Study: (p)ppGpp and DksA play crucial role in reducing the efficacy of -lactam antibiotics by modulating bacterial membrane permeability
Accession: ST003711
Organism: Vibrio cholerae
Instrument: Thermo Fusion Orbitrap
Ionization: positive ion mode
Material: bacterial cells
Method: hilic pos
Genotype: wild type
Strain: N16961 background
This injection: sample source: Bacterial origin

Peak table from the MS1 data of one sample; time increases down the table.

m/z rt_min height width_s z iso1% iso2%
395.987 4.86 6.7e4 16 1 12 47
603.809 4.86 1.1e4 14 - - -
320.039 4.86 1.0e4 12 - - -
362.009 4.86 1.0e4 11 - - -
182.118 4.86 9.0e3 32 - - -
500.019 4.86 8.4e3 11 - - -
427.378 4.86 6.4e3 18 - - -
360.011 4.89 5.7e4 16 - - -
545.850 4.89 3.6e4 14 - - -
297.058 4.89 3.3e4 206 - - -
435.941 4.89 2.2e4 16 - - -
527.879 4.89 1.8e4 14 - - -
469.920 4.89 1.3e4 11 - - -
547.847 4.89 1.2e4 12 - - -
460.962 4.89 1.2e4 14 - - -
471.917 4.89 1.2e4 11 - - -
617.785 4.89 1.1e4 11 - - -
717.526 4.89 1.0e4 48 - - -
98.060 4.89 9.5e3 149 - - -
753.012 4.89 9.0e3 9 - - -
605.806 4.89 8.2e3 9 - - -
693.715 4.89 7.5e3 9 - - -
767.647 4.89 7.3e3 9 - - -
755.009 4.89 7.1e3 9 - - -
354.226 4.89 6.7e3 16 - - -
247.094 4.92 7.3e4 117 - - -
433.943 4.92 4.5e4 16 - - -
285.096 4.92 3.5e4 12 - - -
304.300 4.92 3.4e4 7 - - -
796.785 4.92 3.2e4 9 - - -
380.014 4.92 3.0e4 14 - - -
798.782 4.92 3.0e4 7 - - -
342.152 4.92 2.9e4 14 - - -
543.853 4.92 2.5e4 12 - - -
282.083 4.92 2.4e4 12 - - -
605.147 4.92 2.2e4 12 - - -
283.091 4.92 2.0e4 9 - - -
817.714 4.92 2.0e4 7 - - -
529.876 4.92 1.9e4 14 - - -
323.052 4.92 1.9e4 16 - - -
815.717 4.92 1.8e4 7 - - -
819.711 4.92 1.8e4 25 - - -
619.782 4.92 1.6e4 12 - - -
300.094 4.92 1.5e4 12 - - -
288.094 4.92 1.4e4 9 - - -
153.054 4.92 1.4e4 7 - - -
836.646 4.92 1.3e4 30 - - -
838.643 4.92 1.2e4 30 - - -
567.191 4.92 1.2e4 9 - - -
382.011 4.92 1.0e4 11 - - -
183.062 4.92 1.0e4 20 - - -
799.743 4.92 1.0e4 14 - - -
677.741 4.92 9.7e3 11 - - -
801.740 4.92 9.4e3 11 - - -
223.083 4.92 9.2e3 20 - - -
113.046 4.92 9.0e3 18 - - -
158.082 4.92 8.4e3 39 - - -
601.811 4.92 8.0e3 11 - - -
233.150 4.92 7.4e3 9 - - -
679.738 4.92 7.4e3 7 - - -
695.712 4.92 7.4e3 7 - - -
276.196 4.92 5.9e3 12 - - -
97.040 4.92 5.9e3 14 - - -
344.037 4.95 1.9e4 14 - - -
175.090 4.95 1.9e4 7 - - -
417.969 4.95 1.6e4 14 - - -
272.099 4.95 9.9e3 12 - - -
299.054 4.95 8.2e3 34 - - -
453.946 4.95 8.1e3 7 - - -
226.180 4.95 7.9e3 103 - - -
769.645 4.95 5.7e3 9 - - -
251.981 4.95 5.7e3 20 - - -
227.043 4.97 5.8e4 7 - - -
244.111 4.97 3.1e4 14 - - -
189.087 4.97 2.2e4 7 - - -
202.144 4.97 1.2e4 18 - - -
531.873 4.97 1.0e4 11 - - -
621.780 4.97 9.1e3 12 - - -
424.749 4.97 8.5e3 23 - - -
306.243 4.97 8.0e3 100 - - -
128.071 4.97 7.5e3 14 - - -
173.092 4.97 6.6e3 12 - - -
248.097 5.00 8.2e3 112 - - -
572.614 5.00 7.6e3 9 - - -
203.139 5.03 1.6e4 7 - - -
133.099 5.03 6.2e3 9 - - -
314.208 5.06 1.7e4 7 - - -
146.118 5.06 1.5e4 14 - - -
692.377 5.06 1.2e4 32 - - -
450.610 5.06 1.0e4 20 - - -
511.575 5.06 8.5e3 25 - - -
481.851 5.06 8.5e3 7 - - -
178.123 5.06 8.4e3 77 - - -
134.106 5.06 8.1e3 9 - - -
377.263 5.06 7.7e3 20 - - -
139.070 5.06 7.6e3 167 - - -
125.071 5.06 6.7e3 37 - - -
277.062 5.09 4.0e4 11 - - -
117.139 5.09 3.2e4 116 - - -
488.551 5.09 2.3e4 28 - - -
315.018 5.09 1.7e4 9 - - -
122.097 5.09 1.4e4 12 - - -
526.540 5.09 1.2e4 27 - - -
602.470 5.09 1.1e4 28 - - -
696.371 5.09 8.5e3 20 - - -
690.380 5.09 8.2e3 20 - - -
638.413 5.09 6.9e3 14 - - -
470.579 5.12 5.2e4 28 - - -
486.553 5.12 3.8e4 27 - - -
392.652 5.12 2.8e4 30 - - -
472.576 5.12 2.7e4 37 - - -
100.112 5.12 2.5e4 27 - - -
115.087 5.12 2.4e4 9 - - -
194.147 5.12 1.6e4 229 - - -
172.851 5.12 1.3e4 30 - - -
327.130 5.12 1.1e4 9 - - -
490.548 5.12 1.1e4 25 - - -
306.740 5.12 9.4e3 32 - - -
522.521 5.12 7.8e3 18 - - -
708.351 5.12 7.7e3 20 - - -
382.195 5.12 7.6e3 7 - - -
179.064 5.12 7.5e3 34 - - -
587.505 5.12 5.7e3 20 - - -
338.688 5.15 6.1e4 133 - - -
394.649 5.15 5.1e4 34 - - -
244.787 5.15 4.7e4 133 - - -
167.118 5.15 4.3e4 9 - - -
468.582 5.15 4.0e4 131 - - -
322.714 5.15 3.8e4 30 - - -
484.556 5.15 3.6e4 30 - - -
398.169 5.15 3.4e4 11 - - -
378.675 5.15 2.0e4 25 - - -
436.125 5.15 1.8e4 11 - - -
315.192 5.15 1.6e4 12 - - -
297.181 5.15 1.6e4 12 - - -
562.483 5.15 1.6e4 25 - - -
634.418 5.15 1.2e4 25 - - -
166.107 5.15 1.2e4 11 - - -
376.678 5.15 1.2e4 30 - - -
840.640 5.15 1.1e4 28 - - -
694.374 5.15 1.1e4 23 - - -
224.793 5.15 1.0e4 21 - - -
861.570 5.15 1.0e4 30 - - -
604.468 5.15 1.0e4 20 - - -
822.669 5.15 9.3e3 9 - - -
540.517 5.15 9.3e3 21 - - -
845.596 5.15 9.1e3 16 - - -
885.457 5.15 9.0e3 16 - - -
859.573 5.15 8.9e3 27 - - -
365.707 5.15 8.7e3 23 - - -
843.599 5.15 8.7e3 30 - - -
777.852 5.15 8.6e3 14 - - -
908.384 5.15 8.4e3 7 - - -
864.528 5.15 8.4e3 16 - - -
448.588 5.15 7.7e3 21 - - -
632.421 5.15 7.1e3 21 - - -
432.614 5.15 7.1e3 7 - - -
416.616 5.15 7.1e3 27 - - -
284.295 5.15 6.3e3 50 - - -
842.638 5.15 6.3e3 20 - - -
99.055 5.15 6.2e3 20 - - -
75.055 5.15 6.2e3 32 - - -
410.623 5.18 5.4e4 32 - - -
396.647 5.18 4.5e4 28 - - -
434.313 5.18 3.0e4 61 - - -
454.605 5.18 2.2e4 30 - - -
542.514 5.18 2.2e4 25 - - -
414.618 5.18 2.1e4 30 - - -
452.608 5.18 2.1e4 27 - - -
134.118 5.18 1.8e4 9 - - -
156.984 5.18 1.7e4 41 - - -
558.488 5.18 1.6e4 23 - - -
380.672 5.18 1.6e4 30 - - -
141.102 5.18 1.6e4 11 - - -
482.559 5.18 1.4e4 27 - - -
298.726 5.18 1.3e4 20 - - -
456.602 5.18 1.2e4 25 - - -
372.658 5.18 9.3e3 20 - - -
678.400 5.18 8.8e3 21 - - -
866.525 5.18 8.3e3 30 - - -
228.813 5.18 7.0e3 18 - - -
824.666 5.18 6.8e3 12 - - -
374.656 5.18 6.8e3 18 - - -
504.549 5.18 6.6e3 14 - - -
423.666 5.18 6.5e3 32 - - -
712.345 5.18 6.4e3 20 - - -
841.601 5.18 6.2e3 12 - - -
883.460 5.18 6.1e3 14 - - -
342.683 5.18 6.1e3 18 - - -
882.499 5.18 5.8e3 20 - - -
219.134 5.21 3.8e4 9 - - -
159.113 5.21 2.5e4 12 - - -
472.349 5.21 1.5e4 9 - - -
182.058 5.21 1.2e4 9 - - -
204.087 5.21 9.2e3 11 - - -
296.729 5.21 8.2e3 18 - - -
419.671 5.21 7.8e3 20 - - -
887.454 5.21 7.0e3 18 - - -
903.428 5.21 6.8e3 14 - - -
291.775 5.21 6.1e3 21 - - -
102.034 5.21 5.7e3 18 - - -
555.099 5.24 5.1e4 7 - - -
412.621 5.24 4.4e4 30 - - -
481.400 5.24 3.6e4 7 1 49 -
198.087 5.24 3.6e4 9 - - -
501.169 5.24 2.7e4 7 - - -
408.626 5.24 2.6e4 27 - - -
539.125 5.24 2.4e4 7 - - -
629.031 5.24 2.2e4 7 - - -
466.585 5.24 2.1e4 32 - - -
140.068 5.24 1.6e4 9 - - -
300.192 5.24 1.4e4 45 - - -
302.746 5.24 1.1e4 27 - - -
230.158 5.24 1.1e4 7 - - -
192.175 5.24 1.0e4 110 - - -
202.155 5.24 9.4e3 7 - - -
400.641 5.24 7.3e3 20 - - -
349.733 5.24 7.2e3 12 - - -
382.670 5.24 7.0e3 16 - - -
435.645 5.24 7.0e3 25 - - -
137.107 5.24 6.8e3 25 - - -
710.348 5.24 6.5e3 18 - - -
306.300 5.24 6.5e3 34 - - -
246.145 5.24 6.3e3 12 - - -
186.160 5.27 3.9e4 9 - - -
260.161 5.27 2.0e4 11 - - -
233.150 5.27 1.7e4 7 - - -
620.442 5.27 1.6e4 23 - - -
158.040 5.27 1.1e4 9 - - -
446.591 5.27 1.1e4 18 - - -
548.506 5.27 1.0e4 28 - - -
600.473 5.27 9.5e3 25 - - -
676.403 5.27 8.9e3 20 - - -
102.037 5.30 8.4e4 11 - - -
148.043 5.30 6.6e4 12 - - -
334.693 5.30 6.4e4 131 - - -
104.053 5.30 2.7e4 14 - - -
544.512 5.30 2.4e4 25 - - -
398.644 5.30 2.1e4 28 - - -
546.509 5.30 2.1e4 23 - - -
340.686 5.30 2.1e4 37 - - -
618.444 5.30 2.0e4 23 - - -
560.486 5.30 1.9e4 25 - - -
299.903 5.30 1.7e4 11 - - -
286.176 5.30 1.7e4 25 - - -
120.048 5.30 1.6e4 9 - - -
528.538 5.30 1.5e4 27 - - -
248.956 5.30 1.4e4 12 - - -
636.416 5.30 1.2e4 27 - - -
283.929 5.30 1.1e4 9 - - -
222.796 5.30 1.1e4 34 - - -
221.138 5.30 8.4e3 149 - - -
191.887 5.30 8.0e3 18 - - -
301.900 5.30 7.4e3 7 - - -
209.996 5.30 6.9e3 9 - - -
282.752 5.30 6.7e3 11 - - -
318.720 5.33 4.4e4 131 - - -
313.114 5.33 2.5e4 12 - - -
225.970 5.33 1.6e4 11 - - -
304.743 5.33 1.4e4 25 - - -
616.447 5.33 1.3e4 23 - - -
530.535 5.33 1.1e4 21 - - -
571.531 5.33 1.0e4 16 - - -
886.524 5.33 9.8e3 12 - - -
351.070 5.33 8.8e3 9 - - -
268.831 5.33 8.2e3 18 - - -
622.439 5.33 7.5e3 23 - - -
111.092 5.33 6.9e3 107 - - -
438.631 5.33 6.6e3 16 - - -
580.479 5.33 6.1e3 14 - - -
152.107 5.36 1.5e4 7 - - -
162.112 5.36 1.5e4 7 - - -
207.159 5.36 6.0e3 11 - - -
232.902 5.39 3.1e4 11 - - -
306.834 5.39 2.5e4 9 - - -
268.878 5.39 2.5e4 9 - - -
216.928 5.39 2.1e4 11 - - -
290.860 5.39 1.9e4 9 - - -
308.832 5.39 1.3e4 9 - - -
252.904 5.39 1.3e4 9 - - -
188.128 5.39 9.4e3 11 - - -
134.081 5.39 9.4e3 7 - - -
101.107 5.39 7.9e3 52 - - -
322.970 5.42 8.4e4 9 - - -
285.014 5.42 8.0e4 9 - - -
194.946 5.42 3.6e4 11 - - -
306.996 5.42 3.5e4 9 - - -
130.050 5.42 2.3e4 14 - - -
269.040 5.42 2.1e4 7 - - -
438.861 5.42 1.5e4 7 - - -
353.147 5.42 1.2e4 7 - - -
195.123 5.42 9.1e3 43 - - -
178.972 5.42 9.1e3 7 - - -
390.944 5.45 7.6e4 7 - - -
428.900 5.45 7.2e4 7 - - -
298.871 5.45 3.8e4 11 - - -
320.853 5.45 3.3e4 11 - - -
540.789 5.45 3.0e4 7 - - -
484.828 5.45 2.6e4 7 - - -
262.895 5.45 2.5e4 9 - - -
556.762 5.45 2.5e4 7 - - -
269.161 5.45 1.5e4 9 - - -
454.835 5.45 1.4e4 7 - - -
416.879 5.45 1.4e4 7 - - -
396.783 5.45 1.3e4 9 - - -
189.123 5.45 1.1e4 7 - - -
525.281 5.45 6.2e3 14 - - -
482.830 5.48 8.4e4 7 - - -
296.873 5.48 8.1e4 11 - - -
185.165 5.48 7.9e4 9 - - -
466.856 5.48 7.4e4 7 - - -
244.923 5.48 6.6e4 9 - - -
318.855 5.48 6.6e4 11 - - -
277.062 5.48 5.8e4 7 - - -
336.827 5.48 5.0e4 11 - - -
280.899 5.48 4.3e4 11 - - -
537.240 5.48 3.9e4 7 - - -
408.762 5.48 3.5e4 11 - - -
394.785 5.48 3.0e4 11 - - -
450.882 5.48 2.8e4 7 - - -
138.055 5.48 2.8e4 9 - - -
74.024 5.48 2.7e4 7 - - -
501.169 5.48 2.2e4 7 - - -
323.892 5.48 2.1e4 9 - - -
542.786 5.48 1.9e4 7 - - -
302.881 5.48 1.8e4 11 - - -
315.018 5.48 1.8e4 7 - - -
226.002 5.48 1.8e4 7 - - -
282.897 5.48 1.4e4 9 - - -
361.848 5.48 1.4e4 7 - - -
106.050 5.48 1.4e4 12 - - -
88.039 5.48 1.4e4 9 - - -
614.721 5.48 1.2e4 7 - - -
338.825 5.48 1.0e4 21 - - -
200.184 5.48 7.1e3 61 - - -
487.219 5.48 6.4e3 12 - - -
130.086 5.51 5.5e4 11 - - -
198.087 5.51 4.1e4 7 - - -
384.153 5.51 2.8e4 16 - - -
484.692 5.51 2.5e4 11 - - -
155.082 5.51 1.7e4 11 - - -
486.689 5.51 1.4e4 14 - - -
412.757 5.51 1.4e4 23 - - -
417.234 5.51 1.4e4 7 - - -
544.647 5.51 1.3e4 23 - - -
339.132 5.51 1.3e4 12 - - -
452.744 5.51 1.2e4 7 - - -
422.109 5.51 1.2e4 14 - - -
228.949 5.51 1.1e4 7 - - -
450.746 5.51 1.1e4 7 - - -
616.583 5.51 1.0e4 23 - - -
345.874 5.51 9.6e3 20 - - -
560.621 5.51 9.2e3 11 - - -
526.676 5.51 8.9e3 9 - - -
692.513 5.51 8.5e3 23 - - -
378.811 5.51 8.4e3 11 - - -
226.180 5.51 7.5e3 36 - - -
193.998 5.54 6.2e4 9 - - -
215.139 5.54 5.6e4 12 - - -
178.024 5.54 1.9e4 7 - - -
223.972 5.54 1.3e4 11 - - -
160.097 5.54 1.1e4 7 - - -
297.905 5.54 8.6e3 11 - - -
144.982 5.54 7.8e3 20 - - -
174.160 5.57 4.5e4 59 - - -
136.076 5.57 3.9e4 9 - - -
410.623 5.57 3.4e4 30 - - -
468.582 5.57 2.6e4 28 - - -
244.166 5.57 2.2e4 12 - - -
184.144 5.57 2.2e4 57 - - -
118.123 5.57 2.1e4 27 - - -
268.166 5.57 2.0e4 11 - - -
84.081 5.57 1.9e4 87 - - -
202.144 5.57 1.7e4 7 - - -
380.672 5.57 1.2e4 25 - - -
528.538 5.57 1.1e4 12 - - -
558.488 5.57 1.0e4 27 - - -
266.753 5.57 1.0e4 27 - - -
301.176 5.57 8.7e3 11 - - -
537.165 5.57 7.0e3 34 - - -
185.995 5.57 6.8e3 7 - - -
191.887 5.57 6.7e3 20 - - -
320.717 5.60 4.6e4 27 - - -
165.055 5.60 3.7e4 9 - - -
470.579 5.60 2.9e4 12 - - -
272.247 5.60 1.9e4 7 - - -
542.514 5.60 1.9e4 9 - - -
203.022 5.60 1.4e4 7 - - -
148.039 5.60 1.3e4 9 - - -
620.441 5.60 9.1e3 7 - - -
302.746 5.60 9.1e3 9 - - -
172.851 5.60 8.6e3 27 - - -
186.112 5.60 7.6e3 7 - - -
530.535 5.60 7.5e3 23 - - -
365.707 5.60 6.6e3 7 - - -
285.014 5.63 6.4e4 9 - - -
322.970 5.63 5.6e4 9 - - -
175.144 5.63 3.0e4 7 - - -
227.223 5.63 2.9e4 52 - - -
300.928 5.63 2.0e4 7 - - -
